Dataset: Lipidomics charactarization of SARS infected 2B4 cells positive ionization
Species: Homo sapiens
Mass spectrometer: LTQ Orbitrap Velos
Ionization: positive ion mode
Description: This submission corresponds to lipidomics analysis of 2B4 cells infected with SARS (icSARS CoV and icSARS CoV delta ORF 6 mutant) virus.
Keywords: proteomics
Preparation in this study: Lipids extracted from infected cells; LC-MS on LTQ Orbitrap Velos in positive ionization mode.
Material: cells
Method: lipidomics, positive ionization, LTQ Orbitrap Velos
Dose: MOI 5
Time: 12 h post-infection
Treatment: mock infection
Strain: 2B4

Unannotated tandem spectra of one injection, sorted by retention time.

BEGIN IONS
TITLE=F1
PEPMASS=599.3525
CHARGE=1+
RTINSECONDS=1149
221.0887 4
259.1042 17
260.1885 4
269.1909 4
277.1143 10
283.1218 4
295.1467 5
313.2975 47
314.2523 4
339.0976 17
340.1794 9
347.1602 32
377.1703 9
395.3252 6
437.2302 13
470.2329 8
475.3312 4
487.3167 5
513.3080 7
525.3116 11
526.2938 6
529.3420 4
536.4865 5
539.2521 8
542.6622 5
543.2960 68
544.2488 7
553.4737 6
554.5034 4
555.4070 4
563.3931 13
564.4005 5
569.3634 8
581.3065 100
582.2783 80
590.5464 17
END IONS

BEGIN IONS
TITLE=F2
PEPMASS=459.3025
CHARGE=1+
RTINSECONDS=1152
205.1568 2
219.1019 4
233.0891 2
246.2281 2
264.1610 6
288.2903 2
290.1677 25
292.1509 5
298.3480 3
308.1752 4
311.1554 29
316.1225 2
325.1557 34
336.2071 4
339.1901 25
353.1750 11
366.2581 33
367.2227 6
383.2362 100
385.2092 2
396.2393 69
403.1998 40
413.2731 6
423.3465 2
441.3172 14
442.3012 97
459.2991 9
END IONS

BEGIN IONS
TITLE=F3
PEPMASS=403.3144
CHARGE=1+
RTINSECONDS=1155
143.0535 7
251.1202 30
303.1954 10
311.2092 3
315.1983 30
321.1931 5
329.1852 3
333.2124 100
343.1993 4
347.1277 11
367.1931 2
385.2346 16
END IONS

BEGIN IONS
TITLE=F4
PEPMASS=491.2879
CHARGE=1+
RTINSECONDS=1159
183.0742 9
193.1092 16
221.0889 41
239.1159 27
379.1615 2
389.3054 2
391.2328 3
399.1846 4
407.2547 3
417.2058 26
421.3517 3
435.2240 100
445.3420 2
447.3181 16
455.2880 19
463.3016 2
473.2917 74
482.5302 7
END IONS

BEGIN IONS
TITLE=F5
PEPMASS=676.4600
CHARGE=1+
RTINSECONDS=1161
111.0438 2
119.0846 54
120.0880 15
129.0901 3
133.0634 7
134.0670 2
167.9913 2
184.0719 100
676.4611 6
END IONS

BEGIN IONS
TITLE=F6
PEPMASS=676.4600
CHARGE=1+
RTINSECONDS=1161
184.0004 13
477.1629 3
529.2764 3
545.2836 8
546.2788 44
547.2970 52
563.2981 3
564.2819 13
584.4587 3
585.3663 12
601.3875 4
602.3945 42
603.3208 100
604.0108 5
620.3614 2
641.4412 28
658.5167 17
659.4157 90
660.0558 3
END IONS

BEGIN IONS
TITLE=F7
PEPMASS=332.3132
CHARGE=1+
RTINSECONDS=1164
86.0997 4
118.1368 3
122.0224 100
261.2049 3
270.2154 6
271.3156 2
284.2669 100
285.0441 2
288.3069 3
296.3080 3
313.2681 3
314.2862 73
315.2906 4
END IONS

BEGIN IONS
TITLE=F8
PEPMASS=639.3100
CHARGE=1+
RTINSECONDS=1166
219.1726 100
259.1675 5
260.1706 4
337.0215 7
338.0247 6
339.0260 3
365.1927 4
393.0831 9
394.0867 12
395.0887 7
421.2556 5
469.1139 3
470.1171 7
471.1204 5
525.1766 9
526.1800 40
527.1824 43
527.2968 19
581.2383 6
582.2422 58
583.2452 91
583.3585 30
639.3096 8
END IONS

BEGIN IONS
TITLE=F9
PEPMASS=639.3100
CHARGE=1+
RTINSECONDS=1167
526.3209 4
527.3860 5
581.7068 28
582.3995 100
583.2417 37
END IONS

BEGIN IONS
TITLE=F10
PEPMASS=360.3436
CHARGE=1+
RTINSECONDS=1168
122.0397 4
298.2893 100
299.2931 3
304.2442 44
342.2921 21
END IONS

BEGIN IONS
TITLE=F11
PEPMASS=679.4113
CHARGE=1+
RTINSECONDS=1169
401.1625 27
661.4677 56
662.4718 100
END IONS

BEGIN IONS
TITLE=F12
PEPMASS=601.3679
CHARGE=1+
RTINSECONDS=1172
245.2234 3
263.2165 9
265.1563 9
283.2284 6
288.3103 3
313.1754 9
314.2644 7
315.2484 3
317.1978 3
319.2008 12
321.2911 5
333.2748 4
339.2553 5
341.1894 9
345.1993 6
351.1714 16
369.1955 5
381.2039 5
395.3434 3
467.2712 3
503.4322 3
527.3530 9
538.3386 4
541.4218 5
544.6224 4
545.3964 38
555.4216 4
557.4415 3
565.3767 18
566.2589 7
571.3102 100
582.6006 5
583.3683 50
584.3701 44
592.7839 12
593.4249 4
END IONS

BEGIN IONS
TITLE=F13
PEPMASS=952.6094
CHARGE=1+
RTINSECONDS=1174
296.2488 12
315.1009 17
439.1365 12
463.2388 6
509.3614 7
519.3250 7
530.3444 6
563.4897 7
591.2827 7
623.2964 7
642.6837 10
661.6331 11
662.4310 16
672.6441 6
673.5093 7
693.5278 6
698.3702 9
706.2670 9
708.5624 6
719.2781 11
724.5234 7
728.4537 7
786.2605 10
805.6277 7
833.4907 7
850.7316 8
867.6271 46
868.2772 6
893.6094 6
895.6314 11
896.6902 20
916.6981 16
917.5480 30
924.7331 9
934.5370 39
935.8220 100
END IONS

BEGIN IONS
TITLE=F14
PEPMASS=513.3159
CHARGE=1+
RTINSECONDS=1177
134.9494 12
173.0045 9
191.0338 23
209.0429 89
221.0617 12
225.0475 6
229.0658 7
241.1432 9
247.1586 4
253.1479 6
265.1305 39
270.1416 4
288.2989 10
341.1175 44
369.2883 5
399.1578 9
415.2009 18
421.2565 15
429.2215 4
431.2780 6
439.2165 9
443.3119 5
452.4452 4
453.2744 7
457.1916 74
467.2110 22
468.3519 4
469.2144 26
470.2032 5
477.2635 13
478.2002 5
483.3269 4
494.3393 40
495.3159 100
496.3118 61
504.8911 7
END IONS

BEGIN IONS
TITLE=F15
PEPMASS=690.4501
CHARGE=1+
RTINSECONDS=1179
184.1008 4
505.2772 8
543.3685 7
549.4713 2
561.2694 72
569.5742 5
599.3616 19
617.2817 100
618.2430 2
631.3982 6
654.2324 2
655.4954 12
659.5845 2
672.4375 18
673.4412 28
681.6104 32
END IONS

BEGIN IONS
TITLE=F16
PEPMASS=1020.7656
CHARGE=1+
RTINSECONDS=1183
231.0795 23
233.1638 8
247.1036 2
289.2696 8
291.2029 7
347.1971 10
349.2206 10
405.2398 6
407.3682 6
425.4059 3
463.3857 4
465.2761 5
483.4345 3
521.4302 2
523.3695 4
541.3917 5
581.5862 2
599.5732 3
657.5594 4
715.4860 3
773.6685 3
957.6326 3
985.8340 3
1002.4180 3
1003.7219 100
END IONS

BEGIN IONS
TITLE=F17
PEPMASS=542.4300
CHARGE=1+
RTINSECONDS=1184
195.0840 16
196.0769 12
197.0681 2
281.1428 27
282.1396 34
283.1318 10
311.1786 2
341.1829 3
358.2011 56
359.1882 100
360.2085 40
497.3914 2
523.4501 6
524.4014 6
525.3369 4
542.4368 48
END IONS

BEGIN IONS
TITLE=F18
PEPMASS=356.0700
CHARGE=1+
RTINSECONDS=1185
91.0568 19
92.0567 3
266.9968 5
267.9972 7
268.9762 7
269.9760 7
285.0075 85
286.0075 100
340.0364 4
356.0675 93
END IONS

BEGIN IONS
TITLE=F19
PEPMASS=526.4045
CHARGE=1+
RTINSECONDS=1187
195.0491 2
211.0308 6
267.0938 4
326.1516 8
344.1790 100
385.2269 6
469.1047 15
470.1181 16
471.1676 4
508.3254 7
509.3583 5
END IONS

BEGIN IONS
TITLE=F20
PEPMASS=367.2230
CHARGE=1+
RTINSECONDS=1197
255.0749 17
283.1490 2
297.1162 3
311.1659 100
312.2257 2
325.1724 4
339.2304 15
349.2610 10
END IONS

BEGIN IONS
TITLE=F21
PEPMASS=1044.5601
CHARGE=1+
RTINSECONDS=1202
289.1506 15
290.1016 14
291.0904 5
476.4015 2
493.2218 26
494.2490 47
495.2363 22
550.2839 2
573.3322 7
574.4314 12
575.3004 11
739.4199 2
743.2264 3
761.4307 2
777.4511 23
778.3831 62
779.4103 100
858.5389 11
859.5394 40
910.6107 4
911.5632 10
928.5765 4
929.5143 11
971.4808 3
988.8875 3
1008.5411 3
1009.6181 11
1026.6432 3
1027.5822 28
END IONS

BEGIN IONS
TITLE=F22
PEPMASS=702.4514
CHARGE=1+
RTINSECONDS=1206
133.0849 8
149.0582 3
184.0717 61
219.1721 12
224.1035 2
228.2728 3
261.0944 2
266.2816 2
295.1151 95
339.2868 13
351.1776 27
415.1698 12
439.0017 2
443.1660 100
461.1756 5
471.2414 2
499.2295 24
519.3592 6
555.2900 17
611.4764 2
682.9584 2
687.1944 2
END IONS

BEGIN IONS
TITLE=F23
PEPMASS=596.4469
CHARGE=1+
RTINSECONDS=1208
140.9862 4
209.0599 2
237.0543 7
270.2354 2
281.0753 18
286.2328 3
293.1148 4
304.2578 3
337.1659 100
338.1680 6
414.2165 41
415.2225 3
453.2029 4
527.1957 3
540.3749 3
566.3992 3
578.3301 9
579.3528 7
END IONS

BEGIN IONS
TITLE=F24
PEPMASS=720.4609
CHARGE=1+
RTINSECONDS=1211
184.0713 100
291.2373 4
341.3553 4
461.2416 4
535.5079 21
538.3478 5
577.3794 6
579.4651 15
594.3480 7
599.3641 12
600.9348 3
604.5526 3
614.3511 6
617.4014 8
622.5372 4
629.3875 5
637.3956 17
647.2370 12
650.3904 3
655.5091 22
658.5634 4
659.6578 3
660.5092 5
661.4867 3
664.7871 4
674.3596 8
677.0847 5
684.4526 49
685.4190 16
688.4659 4
690.4544 7
691.4082 5
702.3770 45
703.3411 38
703.9586 4
711.6618 5
END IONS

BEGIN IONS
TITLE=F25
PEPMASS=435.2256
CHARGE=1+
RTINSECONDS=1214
305.0672 4
323.0653 18
361.1365 24
379.1424 100
417.1903 14
END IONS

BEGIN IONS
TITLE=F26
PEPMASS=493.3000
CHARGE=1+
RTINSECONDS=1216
184.0330 4
324.1864 7
325.1767 4
380.1501 4
381.1491 6
419.2159 4
435.2235 3
436.2403 31
437.2141 100
437.8328 4
475.3085 4
476.2787 4
END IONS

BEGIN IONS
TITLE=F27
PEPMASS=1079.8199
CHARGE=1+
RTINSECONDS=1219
231.1443 7
233.1430 5
289.2131 26
290.0102 3
347.2686 8
348.3640 5
349.2774 7
405.2766 7
406.3509 4
407.2842 6
408.3093 6
466.3764 6
482.5089 5
524.6257 3
540.4000 35
542.8892 4
579.8566 4
582.4963 5
637.5400 3
643.4232 3
697.6038 3
715.3145 3
716.6177 3
795.5597 4
872.4066 5
968.2548 3
988.6074 3
994.5255 3
1005.9561 3
1016.6017 5
1036.5615 4
1043.6729 4
1044.3844 5
1061.6309 15
1062.7781 100
1064.6334 3
END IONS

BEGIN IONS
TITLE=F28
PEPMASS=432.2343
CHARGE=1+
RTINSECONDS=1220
144.1823 6
209.0091 6
270.3154 17
273.2199 5
289.1051 68
298.3372 7
316.2945 9
317.2854 5
318.9708 5
320.9257 38
322.0153 8
322.9295 20
331.2722 9
332.4027 5
333.3192 8
334.3230 6
344.1239 8
345.2994 5
349.3284 29
350.3151 14
358.3433 5
361.3527 21
362.2556 10
372.3253 6
376.2361 22
386.2979 7
395.0622 5
396.3460 8
397.2593 8
403.3350 14
404.3401 12
413.3089 12
414.2436 61
415.1961 100
417.0725 5
423.2037 13
END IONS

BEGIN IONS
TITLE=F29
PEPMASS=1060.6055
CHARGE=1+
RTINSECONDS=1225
251.2005 7
265.1759 8
327.2048 4
493.3369 4
535.3563 21
549.3203 26
609.4775 2
611.3109 3
617.5489 3
777.4337 8
779.3685 2
793.5613 2
819.4406 97
820.3994 2
833.4791 100
1025.3027 3
1043.3817 22
1060.6083 7
END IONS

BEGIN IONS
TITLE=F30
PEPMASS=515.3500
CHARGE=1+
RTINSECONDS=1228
121.0639 5
133.0845 15
161.0943 6
165.0896 19
166.0922 13
203.1040 8
221.1140 6
221.1524 6
227.1248 9
255.0619 6
256.0654 6
269.1179 6
273.0736 11
274.0771 8
277.1775 8
278.1828 6
311.1246 19
312.1286 33
315.1745 18
316.1802 13
326.1797 17
329.1346 39
330.1391 51
362.2694 9
367.1871 19
368.1908 40
382.2420 6
385.1975 45
386.2010 100
424.2549 7
441.2556 24
442.2629 51
444.3492 51
445.3502 11
459.2597 18
479.2888 6
END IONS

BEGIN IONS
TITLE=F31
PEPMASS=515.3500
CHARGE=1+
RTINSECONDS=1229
385.2278 2
386.2317 5
441.3053 26
442.2858 100
443.1273 3
444.3770 3
459.2861 4
497.4471 7
498.3188 13
END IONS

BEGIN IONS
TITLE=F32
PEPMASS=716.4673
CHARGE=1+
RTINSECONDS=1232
133.0640 5
133.0849 10
158.8140 3
161.0540 3
184.0720 100
201.1224 3
283.2603 5
284.2657 5
309.1306 68
365.1934 32
396.8859 3
411.9165 3
415.1713 14
457.1825 25
464.8262 3
471.2354 5
475.1880 6
493.1410 3
513.2435 10
527.2973 4
569.3080 8
573.3574 3
623.7372 3
690.2828 4
706.9366 3
716.4692 16
END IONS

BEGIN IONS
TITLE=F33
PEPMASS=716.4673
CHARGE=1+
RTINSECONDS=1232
184.0331 3
365.2155 2
475.1580 3
513.2379 2
531.2003 28
569.3023 15
575.4617 3
587.2559 100
625.4203 5
643.2543 13
657.4309 2
681.4642 3
698.3879 7
699.4805 16
END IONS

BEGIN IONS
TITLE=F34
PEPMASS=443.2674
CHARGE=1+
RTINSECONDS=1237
155.0396 4
270.2257 3
288.2646 13
289.2497 3
316.1820 4
317.2197 2
331.1696 3
368.2476 3
369.1790 4
373.2112 3
383.2206 2
386.2332 5
387.1917 100
388.1508 12
397.2897 3
407.2963 3
415.2120 3
424.3079 4
425.2882 25
426.2884 5
END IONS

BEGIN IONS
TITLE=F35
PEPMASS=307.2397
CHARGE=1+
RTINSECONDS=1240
145.0842 17
195.0725 17
201.1059 59
249.2455 2
251.0624 100
289.1843 11
290.1695 2
END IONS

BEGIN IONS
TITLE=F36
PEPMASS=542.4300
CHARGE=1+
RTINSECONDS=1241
104.0699 3
109.1004 2
139.0743 3
151.1468 2
195.1366 46
196.1398 33
197.1412 3
215.1261 86
281.1727 17
282.1762 19
283.1761 3
283.2611 100
358.2195 5
359.2230 8
493.4038 4
542.4316 91
END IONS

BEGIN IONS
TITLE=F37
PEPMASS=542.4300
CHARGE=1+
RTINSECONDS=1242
195.0648 9
196.0697 7
215.0777 54
260.1309 3
281.1244 17
282.1200 19
283.2004 100
283.9235 4
328.2919 3
358.1728 4
359.1903 7
360.1846 3
486.3298 3
523.4572 3
524.3925 4
525.3653 6
END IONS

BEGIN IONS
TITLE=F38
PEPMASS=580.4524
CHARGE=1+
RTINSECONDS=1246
221.0790 3
265.0970 5
321.1689 100
322.1848 2
336.3190 3
398.2303 41
525.1906 21
562.3916 5
563.3237 2
571.5099 7
END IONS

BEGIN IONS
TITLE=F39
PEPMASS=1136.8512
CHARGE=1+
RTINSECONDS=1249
231.1747 10
289.1699 18
291.2205 18
347.1971 14
349.2125 5
405.2405 11
407.3758 11
425.3175 7
463.1926 3
483.5397 3
521.4342 4
523.3320 5
541.6445 3
581.4622 6
599.5170 5
657.5471 3
697.5510 9
715.6322 3
773.7074 3
813.7367 7
853.4360 14
871.4741 9
889.6514 4
893.3961 3
985.7332 4
1002.4775 3
1017.4781 3
1045.5953 6
1052.0337 3
1075.9456 3
1080.8033 5
1092.8749 3
1101.6732 10
1118.7484 12
1119.8363 100
1120.7004 3
END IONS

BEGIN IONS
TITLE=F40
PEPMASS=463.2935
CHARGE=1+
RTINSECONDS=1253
333.1209 3
351.1497 4
389.1976 64
407.1996 100
445.2777 57
END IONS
